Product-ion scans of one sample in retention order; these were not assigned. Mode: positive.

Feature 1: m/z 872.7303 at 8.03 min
idx	Peak m/z	INTENSITY
1	634.6532	2
2	651.6594	3
3	652.6562	4
4	687.6274	77
5	814.6929	5
6	872.7418	100

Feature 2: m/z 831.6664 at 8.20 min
idx	Peak m/z	INTENSITY
1	184.0728	6
2	264.2681	5
3	265.2710	6
4	266.2765	2
5	621.6274	2
6	630.6216	2
7	631.6218	7
8	632.6199	9
9	633.6279	19
10	649.6282	9
11	650.6301	10
12	651.6362	23
13	669.6511	3
14	811.6847	3
15	812.6851	5
16	813.6902	100

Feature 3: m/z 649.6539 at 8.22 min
idx	Peak m/z	INTENSITY
1	252.2678	12
2	253.2749	9
3	264.2679	55
4	265.2717	44
5	282.2794	8
6	283.2855	5
7	384.3891	3
8	385.3985	4
9	619.6187	37
10	631.6224	100
11	647.5825	2

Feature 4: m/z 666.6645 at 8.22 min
idx	Peak m/z	INTENSITY
1	252.2692	7
2	264.2684	29
3	282.2782	4
4	618.6149	10
5	630.6156	34
6	631.5507	3
7	648.6280	100
8	649.5684	3

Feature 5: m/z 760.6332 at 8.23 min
idx	Peak m/z	INTENSITY
1	184.0736	87
2	339.2887	9
3	340.2930	11
4	341.2968	7
5	367.3189	5
6	368.3356	3
7	369.3281	7
8	370.3405	4
9	393.2990	5
10	420.3131	3
11	421.3256	7
12	619.5997	100
13	758.1937	4

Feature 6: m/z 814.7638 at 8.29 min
idx	Peak m/z	INTENSITY
1	184.0728	6
2	264.2687	11
3	265.2720	11
4	266.2739	4
5	424.4877	5
6	615.6281	3
7	616.6296	11
8	632.6343	5
9	633.6362	11
10	634.6403	35
11	652.6491	6
12	795.6909	3
13	796.6925	100

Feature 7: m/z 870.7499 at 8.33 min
idx	Peak m/z	INTENSITY
1	59.0632	9
2	184.0728	84
3	264.2680	11
4	614.6210	11
5	632.6331	43
6	650.6429	7
7	794.6859	100
8	812.6951	32
9	867.9291	9

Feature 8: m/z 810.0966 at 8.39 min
idx	Peak m/z	INTENSITY
1	264.2713	27
2	392.3042	25
3	419.3598	34
4	626.5573	21
5	630.6000	21
6	630.6218	100
7	632.6134	42
8	648.6140	80
9	668.5992	33
10	669.6434	11
11	792.6995	35

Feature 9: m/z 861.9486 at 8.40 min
idx	Peak m/z	INTENSITY
1	184.0726	3
2	354.4088	100
3	508.5414	2
4	646.6355	4
5	662.6331	4
6	664.6521	7
7	676.6351	29
8	826.7020	35
9	844.7142	17
10	861.9467	33

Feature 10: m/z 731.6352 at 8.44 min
idx	Peak m/z	INTENSITY
1	59.0628	5
2	125.0025	5
3	184.0746	60
4	339.2903	93
5	340.2665	4
6	340.2934	100
7	340.3967	4
8	392.2851	20
9	392.2988	36
10	393.2932	29
11	393.3170	6
12	462.2891	5
13	463.2902	18
14	589.5538	8
15	590.5565	61
16	590.5941	10
17	612.5934	10
18	612.6132	12
19	630.5919	37
20	630.6343	52
21	713.5567	7
22	729.2609	4

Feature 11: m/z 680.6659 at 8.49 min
idx	Peak m/z	INTENSITY
1	59.0627	2
2	383.3139	6
3	407.3148	9
4	439.2035	4
5	495.2654	19
6	551.3249	20
7	575.5007	8
8	607.3881	31
9	663.4515	100
10	680.6613	27

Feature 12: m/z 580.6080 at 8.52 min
idx	Peak m/z	INTENSITY
1	59.0628	6
2	268.3029	7
3	284.2869	3
4	300.1843	2
5	301.1398	37
6	302.1446	42
7	312.3116	1
8	312.3288	3
9	340.3557	1
10	478.4560	2
11	522.5600	32
12	548.5372	2
13	548.5782	14
14	562.5819	8
15	562.6090	3
16	563.5800	4
17	578.7467	1
18	580.6067	100

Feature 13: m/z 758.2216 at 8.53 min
idx	Peak m/z	INTENSITY
1	147.0662	2
2	184.0723	1
3	207.0325	1
4	221.0858	3
5	267.0000	1
6	281.0515	16
7	295.1016	1
8	326.9644	2
9	341.0181	7
10	355.0694	5
11	415.0363	5
12	429.0876	7
13	503.1036	11
14	758.2214	100

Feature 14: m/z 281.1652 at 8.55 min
idx	Peak m/z	INTENSITY
1	93.0327	2
2	121.0286	4
3	122.0310	3
4	123.0335	4
5	149.0225	52
6	150.0264	76
7	151.0276	100
8	205.0826	3
9	205.0944	3
10	206.0855	6
11	207.0906	19
12	281.1634	21

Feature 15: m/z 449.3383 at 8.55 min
idx	Peak m/z	INTENSITY
1	59.0625	49
2	321.2138	3
3	355.4052	1
4	449.3377	100

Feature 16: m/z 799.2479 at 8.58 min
idx	Peak m/z	INTENSITY
1	59.0637	5
2	149.0133	1
3	149.0262	2
4	391.2902	6
5	391.3229	6
6	392.2884	21
7	599.5443	5
8	781.6587	3
9	799.2498	100

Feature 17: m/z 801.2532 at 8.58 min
idx	Peak m/z	INTENSITY
1	59.0610	6
2	184.0744	54
3	522.5418	9
4	522.5752	31
5	522.5974	100
6	523.5728	18
7	523.6038	11
8	523.6243	20
9	602.6033	19
10	621.6310	10
11	638.6500	40
12	782.6357	11
13	783.6666	22

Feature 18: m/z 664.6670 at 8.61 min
idx	Peak m/z	INTENSITY
1	59.0644	4
2	264.2675	10
3	282.2835	5
4	289.2517	4
5	328.0818	2
6	341.3011	4
7	341.3170	3
8	383.1259	2
9	383.1466	3
10	384.1387	3
11	439.2053	5
12	440.2103	19
13	495.2730	29
14	496.2716	64
15	551.3187	5
16	551.3417	5
17	552.3323	70
18	606.6151	11
19	607.4031	14
20	608.3937	100
21	628.6427	3
22	629.5312	10
23	629.5558	4
24	646.6505	46
25	647.6296	5
26	647.6816	3
27	664.6708	81

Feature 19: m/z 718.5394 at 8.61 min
idx	Peak m/z	INTENSITY
1	184.0677	3
2	184.0763	7
3	185.0678	3
4	282.2834	100
5	283.2852	2
6	308.3001	23
7	313.2651	20
8	339.2893	98
9	438.5038	9
10	439.5104	26
11	440.5078	23
12	577.5052	11
13	577.5216	21
14	603.5270	8
15	603.5543	19
16	700.5172	4
17	700.5386	4
18	700.5781	8
19	718.5437	96

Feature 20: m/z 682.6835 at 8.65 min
idx	Peak m/z	INTENSITY
1	59.0630	3
2	354.4100	2
3	369.3583	2
4	440.2034	6
5	495.2597	3
6	496.2661	10
7	497.2752	11
8	552.3254	5
9	552.3459	2
10	553.3379	16
11	608.4089	4
12	609.3886	23
13	609.4235	4
14	619.6268	6
15	664.4450	2
16	664.4584	2
17	664.6301	3
18	664.6586	8
19	664.7119	2
20	665.4593	100
21	682.6774	53

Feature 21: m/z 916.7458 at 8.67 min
idx	Peak m/z	INTENSITY
1	184.0732	7
2	857.6096	3
3	858.6926	100

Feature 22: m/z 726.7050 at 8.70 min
idx	Peak m/z	INTENSITY
1	59.0619	5
2	59.0698	2
3	88.1193	18
4	308.2961	48
5	336.1237	8
6	339.2785	11
7	388.2471	9
8	606.5482	21
9	619.6347	7
10	628.5380	18
11	685.4243	100
12	685.4471	80
13	685.4823	4

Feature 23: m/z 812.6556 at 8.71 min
idx	Peak m/z	INTENSITY
1	184.0705	2
2	207.9954	1
3	264.2644	9
4	339.2879	2
5	390.2726	3
6	392.2941	4
7	421.3671	6
8	423.3859	9
9	444.3360	1
10	474.3730	2
11	602.6207	2
12	605.5566	1
13	614.6187	3
14	614.6537	1
15	616.6203	1
16	627.5329	5
17	632.6335	20
18	649.6297	1
19	650.6523	4
20	671.6364	7
21	794.6854	56
22	810.0633	1
23	812.6614	100

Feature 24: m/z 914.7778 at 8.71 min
idx	Peak m/z	INTENSITY
1	59.0622	1
2	354.4034	1
3	492.3750	2
4	524.5552	1
5	524.5789	6
6	524.6025	3
7	618.6278	1
8	636.6337	1
9	658.6173	2
10	773.6951	2
11	773.7265	1
12	809.7078	2
13	809.7258	1
14	826.5831	1
15	827.5331	2
16	827.5675	1
17	834.6681	1
18	837.6802	1
19	838.6752	2
20	838.7012	2
21	838.7283	4
22	854.5542	1
23	854.5769	6
24	854.6147	6
25	856.7081	7
26	878.6762	2
27	878.7005	7
28	878.7220	1
29	878.7379	4
30	914.7747	100

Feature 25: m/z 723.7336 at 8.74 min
idx	Peak m/z	INTENSITY
1	59.0604	3
2	88.1129	4
3	383.2858	2
4	439.3184	2
5	495.2634	18
6	551.3320	18
7	580.3569	3
8	591.3867	2
9	607.3790	21
10	607.4064	5
11	607.4320	4
12	636.6346	3
13	663.4507	100
14	664.4649	3
15	706.4560	2
16	706.4993	51
17	721.2689	2
18	721.3049	3

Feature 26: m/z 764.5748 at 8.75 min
idx	Peak m/z	INTENSITY
1	102.1278	10
2	184.0711	2
3	495.2789	2
4	551.3106	1
5	579.4976	1
6	579.5359	11
7	623.4825	1
8	623.5100	1
9	663.4247	2
10	663.4479	4
11	663.6116	2
12	705.4697	1
13	764.5685	100

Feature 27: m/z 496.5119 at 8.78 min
idx	Peak m/z	INTENSITY
1	133.0878	1
2	184.0805	1
3	284.3288	4
4	338.3758	2
5	356.3882	16
6	356.4194	2
7	408.4138	4
8	408.4354	2
9	414.2618	3
10	414.2767	4
11	422.4445	2
12	479.3863	7
13	479.4859	5
14	496.5107	100

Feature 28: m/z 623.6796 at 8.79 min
idx	Peak m/z	INTENSITY
1	88.1131	14
2	536.5773	100
3	623.6815	49

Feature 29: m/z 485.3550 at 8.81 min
idx	Peak m/z	INTENSITY
1	163.0144	7
2	321.2112	100
3	328.3617	3
4	407.3248	6
5	407.3419	6
6	455.8076	6
7	455.8249	36
8	455.8453	25
9	456.3358	28
10	485.3553	10

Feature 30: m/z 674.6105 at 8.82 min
idx	Peak m/z	INTENSITY
1	268.2971	5
2	268.3069	5
3	364.2678	9
4	389.2990	100
5	639.5728	6
6	657.5583	36
7	657.5933	17

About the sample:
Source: Mus musculus
Strain: C57BL/6
Time: 16 weeks of age
Treatment: high-fat diet plus streptozotocin
Material: dorsal root ganglia
Title: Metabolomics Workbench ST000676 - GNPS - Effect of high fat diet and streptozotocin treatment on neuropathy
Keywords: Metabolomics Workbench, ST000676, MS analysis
